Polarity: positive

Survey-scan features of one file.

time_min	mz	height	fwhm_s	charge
15.55	381.242	5.6e1	4	-
15.55	951.583	5.6e1	3	-
15.55	575.394	5.5e1	4	-
15.55	724.488	5.4e1	12	-
15.55	648.422	5.3e1	5	-
15.55	505.377	4.6e1	5	-
15.55	384.265	4.5e1	5	-
15.56	317.213	1.4e2	7	-
15.56	616.411	8.9e1	6	-
15.56	763.466	8.6e1	11	-
15.56	595.472	7.1e1	10	-
15.56	803.472	6.0e1	5	-
15.56	587.459	5.9e1	9	-
15.56	670.279	5.3e1	5	-
15.57	652.267	9.4e1	4	-
15.57	607.304	9.0e1	6	-
15.57	631.402	7.7e1	10	-
15.57	519.383	7.4e1	4	-
15.57	491.370	6.1e1	7	-
15.57	760.523	5.8e1	4	-
15.57	734.471	5.6e1	4	-
15.57	316.205	5.6e1	7	-
15.57	613.479	4.8e1	3	-
15.58	600.421	2.1e2	7	1
15.58	599.418	1.8e2	9	-
15.58	181.123	1.4e2	7	-
15.58	383.258	1.3e2	6	-
15.58	435.294	1.0e2	7	1
15.58	451.283	9.1e1	8	-
15.58	335.262	5.9e1	7	-
15.58	177.056	5.9e1	41	-
15.59	573.489	7.6e1	40	-
15.59	467.282	6.6e1	8	-
15.59	602.437	4.9e1	5	-
15.59	963.607	4.7e1	19	-
15.59	822.565	1.3e2	7	-
15.59	767.470	9.4e1	12	-
15.59	748.461	8.4e1	13	-
15.59	951.568	4.9e1	3	-
15.60	736.482	5.6e1	4	-
15.60	399.252	5.2e1	4	-
15.61	634.438	1.0e2	3	1
15.61	531.398	6.4e1	5	-
15.61	583.418	5.7e1	9	-
15.61	843.487	5.7e1	8	-
15.62	827.501	2.4e2	7	-
15.62	529.397	7.0e1	26	-
15.62	697.392	6.0e1	4	-
15.62	781.454	5.8e1	5	-
15.62	639.428	5.5e1	7	-
15.62	740.522	5.3e1	15	-
15.63	801.528	1.8e2	7	-
15.63	643.458	5.3e1	12	-
15.63	807.497	5.3e1	6	-
15.63	830.517	4.9e1	4	-
15.64	728.479	9.5e1	9	-
15.64	693.417	8.6e1	8	-
15.64	780.527	6.2e1	8	-
15.64	335.258	5.7e1	8	-
15.65	785.496	1.1e2	3	-
15.65	733.463	1.1e2	12	-
15.65	383.335	8.5e1	11	-
15.65	489.355	6.4e1	21	1
15.65	793.538	5.1e1	8	-
15.65	616.504	2.4e2	13	-
15.65	639.300	1.5e2	5	-
15.65	727.459	1.4e2	4	-
15.65	817.515	8.2e1	12	-
15.65	803.509	7.7e1	4	-
15.65	675.440	5.6e1	5	-
15.65	719.299	5.1e1	6	-
15.65	699.387	4.6e1	5	-
15.66	637.298	1.8e2	5	-
15.66	657.301	1.4e2	6	1
15.66	714.480	1.2e2	19	1
15.66	375.291	1.1e2	6	-
15.66	599.253	8.1e1	5	-
15.66	691.420	6.5e1	18	-
15.66	707.257	5.1e1	5	-
15.66	688.459	5.0e1	5	-
15.66	856.540	4.8e1	7	-
15.66	686.457	4.8e1	7	-
15.66	338.342	4.6e1	16	-
15.67	672.293	8.2e1	6	-
15.68	674.447	1.2e2	21	-
15.68	701.291	6.2e1	4	-
15.69	804.532	6.9e1	6	1
15.69	491.369	5.6e1	3	-
15.69	717.283	5.6e1	3	-
15.69	686.292	5.2e1	4	-
15.70	691.291	9.4e1	5	1
15.70	673.291	9.1e1	6	-
15.70	700.485	4.8e1	12	-
15.70	102.079	5.5e1	3	-
15.70	643.263	5.5e1	14	-
15.72	637.283	2.0e2	4	-
15.72	365.270	1.1e2	9	1
15.72	714.474	1.1e2	5	-
15.72	784.576	9.1e1	6	-
15.72	584.269	5.7e1	5	-
15.72	338.276	5.2e1	8	-
15.72	720.454	4.8e1	6	-
15.73	585.275	1.8e2	5	1
15.73	639.292	1.4e2	3	-
15.73	631.393	6.4e1	7	-
15.73	797.540	5.7e1	4	-
15.73	608.299	4.9e1	13	-
15.73	736.469	4.8e1	4	-
15.74	796.567	9.7e1	7	-
15.74	797.560	6.9e1	6	-
15.74	790.504	6.2e1	7	-
15.74	631.405	6.2e1	10	-
15.74	395.222	5.6e1	7	-
15.74	793.552	5.5e1	4	-
15.74	609.440	5.2e1	5	-
15.74	836.589	4.5e1	5	-
15.75	801.483	1.4e2	5	1
15.75	709.488	1.3e2	3	-
15.75	975.576	1.1e2	7	1
15.75	727.494	1.0e2	3	-
15.75	651.289	7.4e1	4	-
15.75	149.024	7.2e1	15	-
15.75	338.280	4.9e1	6	-
15.75	971.609	4.8e1	9	-
15.75	601.278	4.6e1	3	-
15.76	445.235	1.8e2	23	-
15.76	808.562	1.3e2	5	-
15.76	600.427	1.3e2	8	-
15.76	601.430	1.1e2	4	1
15.76	595.478	1.0e2	20	-
15.76	740.521	7.0e1	2	-
15.76	695.395	5.8e1	16	-
15.76	405.241	1.7e2	32	1
15.76	804.504	1.4e2	7	1
15.76	613.478	1.3e2	5	1
15.76	261.222	1.0e2	6	-
15.76	810.572	7.9e1	9	-
15.76	811.523	7.4e1	4	-
15.76	609.431	6.8e1	5	-
15.76	665.393	5.6e1	5	-
15.76	472.258	5.4e1	12	-
15.77	431.258	2.3e2	15	1
15.77	781.525	1.4e2	10	-
15.77	754.525	8.6e1	4	-
15.77	715.466	7.4e1	7	-
15.77	977.587	6.9e1	11	1
15.77	678.377	6.3e1	4	-
15.78	803.479	1.7e2	6	-
15.78	707.453	1.3e2	6	-
15.78	710.476	7.1e1	6	-
15.78	708.468	6.4e1	5	-
15.78	761.448	5.9e1	4	-
15.78	409.384	4.7e1	15	-
15.78	282.278	4.7e1	10	-
15.78	746.497	4.6e1	6	-
15.79	726.511	1.8e2	11	-
15.79	709.479	1.4e2	13	1
15.79	729.474	1.4e2	4	-
15.79	727.505	1.1e2	9	-
15.79	724.487	7.5e1	4	-
15.79	683.450	5.1e1	5	-
15.80	570.511	1.6e2	10	-
15.80	249.186	6.3e1	6	-
15.80	669.436	5.3e1	4	-
15.80	739.418	4.7e1	6	-
15.81	311.258	1.7e2	33	-
15.81	598.500	1.2e2	4	-
15.81	970.610	5.9e1	5	-
15.81	577.287	1.5e2	7	-
15.81	714.483	1.0e2	10	-
15.81	768.567	8.4e1	11	-
15.81	832.524	5.3e1	3	-
15.82	824.557	1.5e2	6	1
15.82	391.285	5.2e1	13	-
15.83	801.473	1.1e2	7	-
15.83	845.496	7.4e1	3	1
15.83	531.397	5.9e1	6	-
15.83	589.489	5.7e1	8	-
15.83	969.599	5.6e1	4	-
15.83	791.524	5.2e1	4	-
15.83	317.212	4.9e1	5	-
15.84	738.551	1.0e2	8	1
15.84	435.294	4.5e1	5	-
15.85	643.257	6.1e1	4	-
15.85	697.407	5.2e1	12	-
15.85	703.414	4.9e1	6	-
15.86	747.464	1.3e2	3	-
15.86	583.438	1.3e2	10	-
15.86	717.575	1.2e2	8	-
15.86	181.123	8.6e1	4	-
15.86	487.232	4.6e1	3	-
15.86	827.502	1.6e2	7	1
15.86	554.520	1.2e2	10	-
15.87	383.259	6.0e1	5	-
15.87	335.257	5.8e1	5	-
15.88	716.571	2.3e2	11	-
15.88	757.560	1.4e2	6	-
15.88	741.405	7.8e1	3	-
15.88	761.460	6.3e1	4	-
15.88	265.253	5.5e1	6	-
